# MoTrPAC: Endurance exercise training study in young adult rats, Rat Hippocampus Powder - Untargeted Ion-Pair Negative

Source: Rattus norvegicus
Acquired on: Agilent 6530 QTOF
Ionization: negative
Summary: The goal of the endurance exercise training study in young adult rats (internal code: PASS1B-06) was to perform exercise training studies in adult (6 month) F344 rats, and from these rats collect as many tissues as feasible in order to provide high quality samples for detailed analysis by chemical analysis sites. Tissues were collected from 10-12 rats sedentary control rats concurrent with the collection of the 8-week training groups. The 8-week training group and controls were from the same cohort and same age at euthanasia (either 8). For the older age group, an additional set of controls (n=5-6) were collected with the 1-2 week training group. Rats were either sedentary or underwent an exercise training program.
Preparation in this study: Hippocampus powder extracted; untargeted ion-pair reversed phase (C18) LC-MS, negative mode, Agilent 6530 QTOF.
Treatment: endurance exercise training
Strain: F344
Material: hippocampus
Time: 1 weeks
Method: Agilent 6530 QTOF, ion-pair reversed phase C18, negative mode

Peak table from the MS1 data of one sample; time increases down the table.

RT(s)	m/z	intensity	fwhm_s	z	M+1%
919	803.331	1.7e3	9	-	-
919	351.221	1.4e3	4	-	-
919	441.206	1.4e3	3	-	-
919	894.258	1.2e3	12	-	-
919	532.300	1.1e3	6	-	-
919	984.996	1.1e3	37	-	-
919	891.283	1.0e3	11	-	-
920	724.303	4.0e3	9	1	32
920	1082.670	3.5e3	5	1	46
920	1045.667	3.1e3	7	1	53
920	809.281	2.1e3	9	1	41
920	569.343	2.0e3	8	-	-
920	530.303	1.8e3	5	-	-
920	476.185	1.4e3	4	-	-
920	1068.188	1.4e3	14	-	-
920	1053.337	1.1e3	8	-	-
920	823.611	1.0e3	13	-	-
920	624.315	1.0e3	6	-	-
921	1038.643	4.9e3	7	1	56
921	585.414	3.1e3	6	1	26
921	484.365	2.8e3	8	-	-
921	722.332	1.8e3	11	-	-
921	1067.650	1.8e3	8	1	93
921	461.290	1.7e3	14	-	-
921	979.698	1.6e3	5	1	53
921	1152.628	1.3e3	11	1	96
921	381.247	1.3e3	8	-	-
921	713.398	1.2e3	14	-	-
921	982.672	1.2e3	8	-	-
921	491.324	1.1e3	15	-	-
922	572.317	4.5e3	9	1	33
922	560.321	2.5e3	7	-	-
922	742.272	1.6e3	9	-	-
922	406.188	1.2e3	5	-	-
922	161.093	1.1e3	10	-	-
923	973.626	4.1e3	11	1	61
923	1058.605	2.3e3	5	1	53
923	1052.336	2.0e3	9	-	-
923	818.205	1.5e3	5	-	-
923	506.290	1.3e3	10	-	-
923	827.249	1.2e3	5	-	-
923	1143.583	1.0e3	12	-	-
924	560.298	4.0e3	7	1	33
924	418.318	3.2e3	6	-	-
924	679.427	1.9e3	6	-	-
924	482.298	1.8e3	4	-	-
924	770.456	1.7e3	7	1	56
924	1160.672	1.2e3	7	-	-
924	1081.680	1.1e3	9	-	-
924	1071.683	1.1e3	9	-	-
924	358.242	1.0e3	6	-	-
925	723.453	5.0e3	6	1	36
925	358.297	3.0e3	6	-	-
925	999.643	3.0e3	6	1	65
925	648.249	2.8e3	7	1	30
925	729.383	2.3e3	8	1	52
925	1076.691	2.1e3	5	-	-
925	1101.710	2.1e3	5	1	74
925	506.325	2.0e3	7	-	-
925	733.227	1.7e3	8	-	-
925	822.610	1.7e3	5	-	-
925	749.552	1.3e3	11	-	-
925	1084.622	1.2e3	7	-	-
925	715.369	1.0e3	5	-	-
926	1189.664	3.7e3	6	1	51
926	747.343	2.2e3	8	1	58
926	544.282	2.0e3	17	-	-
926	744.370	1.8e3	9	1	51
926	774.565	1.5e3	7	-	-
926	335.220	1.4e3	6	-	-
926	395.251	1.3e3	6	-	-
926	645.279	1.2e3	7	-	-
926	552.333	1.1e3	14	-	-
926	680.422	1.0e3	6	-	-
927	1008.224	4.1e3	9	1	30
927	633.353	3.1e3	8	1	32
927	774.487	2.8e3	5	1	33
927	1093.203	2.5e3	11	1	43
927	630.377	2.2e3	15	-	-
927	750.317	2.1e3	9	1	44
927	631.380	1.7e3	10	-	-
927	566.350	1.6e3	5	-	-
927	933.560	1.5e3	4	1	61
927	435.253	1.5e3	14	-	-
927	846.530	1.1e3	4	-	-
927	835.293	1.0e3	10	-	-
928	683.459	4.7e3	7	1	46
928	822.569	4.6e3	5	1	49
928	677.455	4.6e3	4	1	46
928	821.435	2.7e3	7	1	70
928	494.213	2.5e3	6	1	29
928	1178.179	2.0e3	10	1	53
928	496.311	1.0e3	10	-	-
928	930.580	1.0e3	7	-	-
929	491.239	2.8e3	5	-	-
929	655.472	2.7e3	4	-	-
929	639.432	1.8e3	6	-	-
929	576.219	1.2e3	4	-	-
929	681.373	1.1e3	13	-	-
929	1120.669	1.1e3	4	-	-
929	509.145	1.0e3	4	-	-
929	497.190	1.0e3	5	-	-
930	684.299	4.3e3	6	1	40
930	984.150	2.4e3	5	-	-
930	253.217	2.2e3	8	-	-
930	681.325	1.8e3	8	-	-
930	769.277	1.5e3	6	-	-
930	608.324	1.4e3	5	-	-
930	823.607	1.3e3	9	-	-
930	439.277	1.1e3	6	-	-
931	854.254	1.5e3	5	-	-
931	449.284	1.2e3	7	-	-
931	447.255	1.2e3	4	-	-
931	508.314	1.1e3	9	-	-
931	725.323	1.0e3	7	-	-
932	653.455	4.7e3	5	1	39
932	422.263	2.0e3	13	-	-
932	606.239	1.7e3	6	-	-
932	483.300	1.6e3	13	-	-
932	444.332	1.3e3	9	-	-
932	518.288	1.3e3	8	-	-
932	527.329	1.1e3	10	-	-
933	359.266	1.7e3	13	-	-
933	691.217	1.5e3	5	-	-
933	861.171	1.2e3	11	-	-
933	743.446	1.1e3	11	-	-
933	738.430	1.1e3	5	-	-
934	485.144	4.2e3	7	1	21
934	558.262	3.6e3	5	1	32
934	555.192	3.3e3	7	-	-
934	796.439	2.9e3	6	1	38
934	688.551	2.9e3	4	1	35
934	521.261	2.8e3	7	1	38
934	799.412	2.1e3	6	1	61
934	558.167	2.0e3	6	-	-
934	637.195	1.9e3	7	-	-
934	1037.679	1.8e3	4	1	61
934	909.557	1.7e3	7	1	88
934	634.220	1.6e3	8	-	-
934	793.462	1.6e3	6	-	-
934	726.392	1.5e3	8	-	-
934	776.195	1.4e3	6	-	-
934	538.350	1.4e3	10	-	-
934	883.542	1.4e3	7	-	-
934	1166.709	1.4e3	7	-	-
934	542.321	1.2e3	12	-	-
935	609.277	3.1e3	8	1	27
935	631.258	2.8e3	5	-	-
935	546.285	1.8e3	4	-	-
935	557.391	1.5e3	8	-	-
935	1040.658	1.5e3	4	1	73
935	762.505	1.4e3	5	-	-
935	640.169	1.3e3	6	-	-
935	630.373	9.9e2	8	-	-
936	552.217	4.0e3	9	1	33
936	549.243	3.6e3	7	1	28
936	716.235	2.0e3	7	-	-
936	782.569	1.2e3	7	-	-
936	801.217	1.0e3	7	-	-
936	461.270	1.0e3	5	-	-
937	390.268	4.4e3	7	-	-
937	640.389	2.5e3	6	1	54
937	684.416	2.0e3	6	-	-
937	971.866	1.5e3	9	1	78
937	812.584	1.4e3	9	-	-
937	471.261	1.3e3	14	-	-
937	482.168	1.3e3	9	-	-
937	602.516	1.2e3	5	-	-
937	561.361	1.2e3	13	-	-
937	520.313	1.2e3	10	-	-
937	1049.843	1.0e3	9	1	93
937	609.350	9.9e2	8	-	-
938	1168.706	3.1e3	11	1	60
938	1124.678	2.4e3	9	1	66
938	596.365	2.3e3	8	-	-
938	873.503	1.7e3	7	1	69
938	552.342	1.6e3	11	-	-
938	1080.654	1.3e3	14	1	73
938	1165.730	1.3e3	15	-	-
938	957.629	1.3e3	7	1	96
938	132.923	1.2e3	24	-	-
939	1057.142	4.2e3	9	-	-
939	947.586	3.7e3	5	1	68
939	629.280	3.7e3	8	-	-
939	605.455	2.3e3	5	1	53
939	130.945	2.1e3	7	-	-
939	983.645	1.8e3	8	1	50
939	541.327	1.6e3	9	-	-
939	402.297	1.0e3	36	-	-
940	568.355	3.3e3	10	-	-
940	1032.564	3.3e3	6	1	68
940	626.306	3.0e3	8	1	38
940	279.233	2.9e3	6	-	-
940	1117.541	2.9e3	6	-	-
940	711.283	1.5e3	10	-	-
940	508.309	1.2e3	6	-	-
940	708.306	1.2e3	9	-	-
940	728.444	1.2e3	13	-	-
940	947.521	1.0e3	20	-	-
940	796.258	9.9e2	4	-	-
941	1142.119	4.2e3	9	1	28
941	571.336	4.0e3	9	-	-
941	634.337	2.7e3	10	-	-
941	537.320	2.4e3	5	-	-
941	364.209	1.8e3	5	-	-
941	361.236	1.5e3	6	-	-
941	868.566	1.2e3	15	-	-
941	939.524	1.1e3	18	-	-
941	416.281	1.0e3	4	-	-
941	650.368	1.0e3	15	-	-
942	998.166	1.6e3	6	1	46
943	564.367	4.0e3	8	-	-
943	390.308	1.7e3	9	-	-
943	438.298	1.3e3	7	-	-
943	652.321	1.2e3	10	-	-
943	1036.628	1.1e3	17	-	-
944	565.287	1.3e3	6	-	-
944	923.525	1.3e3	19	-	-
945	480.310	3.6e3	6	-	-
945	622.377	2.1e3	6	-	-
945	1194.721	1.5e3	10	-	-
945	666.405	1.4e3	8	-	-
945	635.341	1.2e3	9	-	-
945	594.380	1.1e3	6	-	-
945	806.620	9.8e2	40	-	-
946	540.365	3.9e3	10	1	39
946	544.341	3.8e3	5	-	-
946	627.434	2.6e3	6	1	46
946	869.561	1.5e3	20	-	-
947	805.440	3.9e3	7	1	40
947	925.260	2.7e3	8	1	29
947	952.403	2.7e3	7	1	59
947	628.319	1.2e3	18	-	-
947	698.286	1.0e3	5	-	-
948	840.284	3.8e3	7	-	-
948	755.308	2.7e3	9	-	-
948	415.306	2.1e3	7	-	-
948	798.271	1.2e3	9	-	-
948	868.062	1.0e3	30	-	-
949	465.317	1.3e3	9	1	48
950	329.248	3.1e3	8	-	-
950	904.552	1.2e3	45	-	-
951	566.382	3.3e3	11	1	54
951	1032.367	2.7e3	9	1	60
951	390.300	1.2e3	6	-	-
951	526.297	1.0e3	8	-	-
951	411.251	1.0e3	9	-	-
952	1166.696	4.6e3	17	-	-
952	596.356	1.9e3	9	-	-
952	701.399	1.4e3	11	-	-
952	654.335	1.1e3	7	-	-
952	1054.350	1.0e3	8	-	-
953	433.332	1.8e3	6	-	-
953	824.292	1.1e3	7	-	-
953	698.422	1.1e3	10	-	-
954	715.417	2.9e3	10	1	50
954	877.498	2.2e3	6	1	54
954	907.534	1.5e3	73	1	57
954	610.372	1.5e3	9	-	-
954	755.444	1.4e3	10	-	-
954	1122.997	1.3e3	9	-	-
954	495.302	1.2e3	68	-	-
954	1055.347	1.1e3	7	-	-
954	931.530	1.1e3	15	-	-
955	305.248	2.8e3	5	-	-
955	712.440	1.3e3	7	1	66
955	790.588	1.2e3	14	-	-
955	905.512	1.0e3	8	2	87
956	1195.725	1.5e3	7	-	-
956	1147.720	1.3e3	8	1	96
956	1059.387	1.1e3	6	-	-
957	905.197	3.6e3	6	1	32
957	1150.696	3.4e3	7	1	64
957	990.175	2.9e3	6	1	37
957	562.357	2.7e3	8	1	37
957	1160.130	2.1e3	6	1	25
957	1012.184	1.2e3	5	-	-
957	500.263	1.0e3	7	-	-
958	820.219	4.4e3	6	1	24
958	562.313	3.3e3	7	1	35
958	552.352	3.0e3	7	-	-
958	1075.153	2.3e3	6	1	41
958	647.290	1.2e3	7	-	-
959	1103.695	2.7e3	7	1	62
959	499.363	1.8e3	4	-	-
959	644.318	1.4e3	5	-	-
959	574.331	1.3e3	11	-	-
960	1180.194	5.0e3	13	1	36
960	1059.668	4.1e3	6	1	55
960	349.242	3.1e3	6	1	30
960	1003.673	3.0e3	6	1	56
960	746.382	1.6e3	8	-	-
960	1173.626	1.4e3	7	-	-
961	1066.676	2.3e3	7	1	60
961	749.359	2.2e3	10	1	32
961	568.363	1.7e3	13	-	-
961	789.445	1.4e3	4	1	54
961	834.335	1.1e3	8	-	-
962	1193.693	4.3e3	7	1	81
962	1019.662	2.9e3	6	1	77
962	752.333	2.6e3	9	1	41
962	508.340	2.0e3	11	1	41
962	837.313	1.7e3	7	1	51
962	1051.517	1.1e3	12	1	83
963	863.575	3.8e3	5	1	53
963	860.599	3.4e3	6	1	65
963	506.326	3.2e3	7	1	21
963	1022.649	3.2e3	8	1	58
963	945.577	2.1e3	5	1	54
963	586.531	1.7e3	7	-	-
963	923.864	1.4e3	10	1	63
963	668.222	1.1e3	7	-	-
963	942.597	9.9e2	6	-	-
964	975.639	4.6e3	6	1	71
964	425.188	3.0e3	8	-	-
964	618.433	3.0e3	6	1	37
964	1123.806	2.5e3	5	1	56
964	811.677	2.1e3	5	1	66
964	1167.834	1.8e3	5	1	58
964	437.144	1.6e3	7	-	-
964	589.195	1.5e3	7	-	-
964	700.435	1.3e3	5	-	-
964	697.462	1.3e3	5	-	-
964	1176.709	1.1e3	8	1	84
965	1079.783	2.3e3	6	1	58
965	501.243	2.3e3	8	1	32
965	507.192	2.0e3	7	-	-
965	1132.684	1.9e3	8	1	55
966	842.512	3.4e3	7	1	51
966	504.217	3.1e3	8	1	31
966	586.222	2.0e3	6	-	-
966	1035.757	1.5e3	5	1	62
966	1129.709	1.4e3	7	1	54
966	630.381	1.4e3	8	-	-
966	991.730	1.2e3	6	-	-
966	948.553	1.2e3	7	-	-
966	1127.839	1.0e3	5	1	90
966	693.373	1.0e3	6	-	-
967	795.512	4.2e3	7	1	44
967	798.486	1.7e3	7	-	-
967	1085.683	1.6e3	8	1	76
967	951.278	1.5e3	9	-	-
967	1039.785	1.5e3	6	-	-
967	1083.814	1.3e3	5	1	95
967	781.322	1.1e3	10	-	-
967	352.244	1.0e3	11	-	-
968	1044.632	4.5e3	8	1	73
968	846.544	4.4e3	6	1	37
968	1088.658	3.5e3	7	1	47
968	1041.657	2.7e3	7	1	64
968	866.300	2.2e3	7	1	30
968	696.346	1.9e3	10	1	40
968	545.282	1.0e3	61	-	-
969	802.517	2.6e3	6	1	34
969	751.486	2.5e3	7	1	51
969	609.485	1.3e3	5	-	-
970	1000.606	4.7e3	9	-	-
970	997.630	3.2e3	7	1	54
970	1092.690	1.3e3	7	1	89
970	612.235	1.0e3	9	-	-
971	983.994	4.6e3	139	-	-
971	804.615	4.4e3	8	1	74
971	537.489	4.3e3	7	1	40
971	953.605	3.5e3	8	1	73
971	635.502	3.4e3	6	1	49
971	416.242	3.3e3	7	1	27
971	1004.639	3.2e3	7	-	-
971	670.463	3.1e3	8	1	41
971	530.232	2.8e3	8	-	-
971	1048.662	2.3e3	7	1	69
971	669.461	2.1e3	8	-	-
971	463.160	1.5e3	6	-	-
971	641.472	1.5e3	6	1	54
971	1002.607	1.3e3	8	-	-
972	956.580	4.8e3	8	1	56
972	909.579	4.0e3	7	1	42
972	755.516	3.8e3	8	1	66
972	912.556	3.6e3	7	1	59
972	667.487	3.5e3	6	-	-
972	413.267	2.5e3	6	-	-
972	1001.646	2.5e3	7	1	59
972	451.204	2.5e3	7	-	-
972	527.258	2.0e3	8	-	-
972	732.456	1.9e3	9	1	61
972	615.209	1.2e3	6	-	-
972	720.478	1.1e3	5	-	-
973	957.634	3.3e3	5	1	59
973	711.491	2.9e3	7	1	34
973	533.206	1.4e3	11	-	-
973	949.879	1.1e3	10	1	91
974	960.611	4.1e3	7	1	67
974	865.559	2.9e3	6	1	70
974	868.539	2.7e3	7	-	-
974	1005.640	1.2e3	9	-	-
974	889.580	1.0e3	5	-	-
975	913.607	4.7e3	6	1	64
975	916.586	3.7e3	7	1	64
975	824.499	1.3e3	10	1	49
976	872.560	3.8e3	7	1	49
976	568.318	1.1e3	15	-	-
